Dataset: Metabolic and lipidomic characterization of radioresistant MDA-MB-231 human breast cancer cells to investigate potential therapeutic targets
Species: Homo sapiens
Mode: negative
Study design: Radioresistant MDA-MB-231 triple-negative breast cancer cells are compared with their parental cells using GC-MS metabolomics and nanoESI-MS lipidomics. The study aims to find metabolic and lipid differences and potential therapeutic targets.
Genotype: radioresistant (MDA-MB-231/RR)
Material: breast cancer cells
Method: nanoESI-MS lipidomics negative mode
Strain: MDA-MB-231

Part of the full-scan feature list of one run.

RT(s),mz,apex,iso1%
23,576.1,5.3e3,-
23,1066.6,4.9e3,84
23,589.2,3.3e3,-
23,635.7,2.9e3,-
23,1062.0,2.8e3,-
23,578.0,6.7e3,-
23,607.8,6.2e3,-
23,887.6,5.5e3,-
23,863.6,4.5e3,-
23,597.8,3.9e3,-
23,774.5,3.7e3,-
23,844.4,3.6e3,66
23,1036.6,2.9e3,-
23,723.6,2.9e3,-
23,556.9,5.5e3,-
23,538.1,5.1e3,-
23,598.0,4.4e3,-
23,560.3,4.4e3,-
23,775.5,3.9e3,-
23,625.8,3.6e3,-
23,640.9,3.5e3,-
23,844.4,3.3e3,-
23,1057.4,2.9e3,-
23,758.0,5.4e3,-
23,834.4,4.3e3,-
23,722.5,4.1e3,46
23,511.0,4.1e3,-
23,551.0,3.6e3,-
23,783.7,3.5e3,-
23,588.6,3.5e3,-
23,821.4,3.3e3,-
23,1045.3,3.2e3,-
23,592.8,2.9e3,-
23,580.3,4.9e3,-
23,819.4,4.5e3,48
23,615.1,4.2e3,-
23,616.7,3.7e3,-
23,816.5,3.2e3,-
23,641.1,2.9e3,-
23,560.5,5.2e3,-
23,560.0,4.6e3,-
23,597.5,4.6e3,-
23,577.1,3.6e3,-
23,1014.5,3.4e3,-
23,748.6,6.5e3,-
23,790.4,6.0e3,-
23,834.8,3.2e3,-
23,1060.7,3.1e3,-
23,783.3,3.1e3,-
23,745.5,2.8e3,-
23,595.2,6.1e3,-
23,784.6,4.8e3,-
23,766.5,3.9e3,-
23,641.1,3.7e3,-
23,836.4,3.6e3,-
23,575.4,2.9e3,-
23,1060.7,2.9e3,-
24,578.4,5.7e3,-
24,761.5,5.4e3,-
24,1068.4,4.7e3,-
24,632.1,4.1e3,-
24,1041.7,3.8e3,-
24,888.7,3.6e3,-
24,1089.3,3.2e3,-
24,618.1,4.5e3,49
24,783.9,4.2e3,-
24,628.0,3.1e3,-
24,774.7,2.9e3,-
24,785.0,5.5e3,-
24,534.2,4.0e3,-
24,1061.8,3.8e3,-
24,835.8,3.7e3,-
24,1069.0,3.2e3,-
24,747.6,6.3e3,68
24,597.7,3.8e3,-
24,540.0,3.2e3,-
24,636.0,3.0e3,-
24,588.0,5.7e3,-
24,759.3,4.9e3,-
24,835.5,4.8e3,-
24,626.2,4.2e3,-
24,863.5,4.1e3,85
24,764.4,3.8e3,-
24,549.9,3.7e3,-
24,641.7,3.4e3,-
24,552.6,3.3e3,-
24,719.2,3.2e3,-
24,746.6,3.1e3,-
24,550.3,5.5e3,-
24,588.1,5.2e3,-
24,509.3,4.5e3,-
24,615.4,4.2e3,-
24,758.5,4.2e3,-
24,510.9,4.0e3,-
24,776.5,3.6e3,59
24,1053.6,3.0e3,-
24,834.1,2.9e3,-
24,790.4,6.7e3,-
24,805.5,4.8e3,-
24,1087.7,3.3e3,-
24,1040.7,3.8e3,-
24,1065.8,3.4e3,-
24,1039.6,3.3e3,-
24,862.5,3.2e3,-
24,775.6,3.2e3,-
24,1030.5,2.9e3,65
24,1038.9,2.8e3,-
25,539.1,6.1e3,-
25,1067.8,4.3e3,-
25,809.9,3.9e3,-
25,1063.3,3.5e3,-
25,634.6,3.5e3,-
25,582.0,4.9e3,-
25,1068.6,4.8e3,-
25,580.8,4.2e3,-
25,635.2,3.3e3,-
25,1014.4,2.9e3,73
25,1055.0,2.9e3,-
25,590.2,5.7e3,-
25,630.9,4.4e3,-
25,630.2,4.3e3,-
25,1061.4,3.7e3,-
25,593.4,3.5e3,-
25,533.8,3.3e3,-
25,792.4,2.8e3,-
25,558.9,6.8e3,-
25,551.1,4.8e3,-
25,1063.6,3.2e3,-
25,634.0,3.0e3,-
25,1068.0,3.0e3,-
25,590.3,4.2e3,-
25,589.1,4.1e3,-
25,628.3,3.3e3,-
25,568.6,3.2e3,-
25,746.5,3.1e3,-
25,1088.6,3.0e3,84
25,642.0,3.8e3,-
25,1064.5,3.6e3,-
25,861.6,3.4e3,-
25,619.2,2.9e3,-
25,592.1,6.7e3,-
25,558.2,5.4e3,-
25,595.5,4.1e3,-
25,1062.3,3.8e3,-
25,1070.0,3.4e3,-
25,810.9,3.2e3,-
26,581.0,5.2e3,-
26,597.3,5.1e3,-
26,598.3,3.9e3,-
26,567.6,3.6e3,-
26,716.5,3.1e3,-
26,628.2,2.9e3,-
26,622.2,3.3e3,-
26,1014.6,3.1e3,-
26,820.6,2.8e3,-
26,596.2,7.1e3,-
26,887.5,5.4e3,-
26,1065.6,3.6e3,-
26,600.7,3.4e3,-
26,804.4,3.4e3,-
26,831.2,3.2e3,-
26,582.5,6.8e3,-
26,577.4,4.6e3,-
26,762.3,4.2e3,-
26,591.6,4.1e3,-
26,748.1,3.4e3,-
26,557.9,3.1e3,-
26,884.6,2.9e3,-
26,580.2,6.0e3,-
26,540.2,3.9e3,-
26,658.3,3.7e3,-
26,534.0,3.5e3,-
26,1042.4,3.2e3,-
26,1094.8,3.3e3,-
26,656.2,3.2e3,-
26,844.3,3.2e3,-
26,616.9,4.6e3,-
26,613.3,4.3e3,-
26,1068.6,4.0e3,-
26,836.5,3.6e3,-
26,792.4,3.2e3,-
26,766.5,4.3e3,-
26,774.4,3.5e3,-
26,549.1,3.4e3,-
26,1086.7,3.1e3,-
26,716.5,3.0e3,-
27,612.1,6.6e3,-
27,568.1,6.1e3,-
27,783.9,4.6e3,-
27,1065.5,4.0e3,-
27,581.0,3.7e3,-
27,599.2,3.5e3,-
27,693.6,3.1e3,-
27,552.1,4.6e3,-
27,639.9,4.3e3,-
27,1042.9,3.5e3,-
27,579.3,3.4e3,-
27,601.0,3.2e3,60
27,512.1,3.0e3,-
27,592.2,6.6e3,-
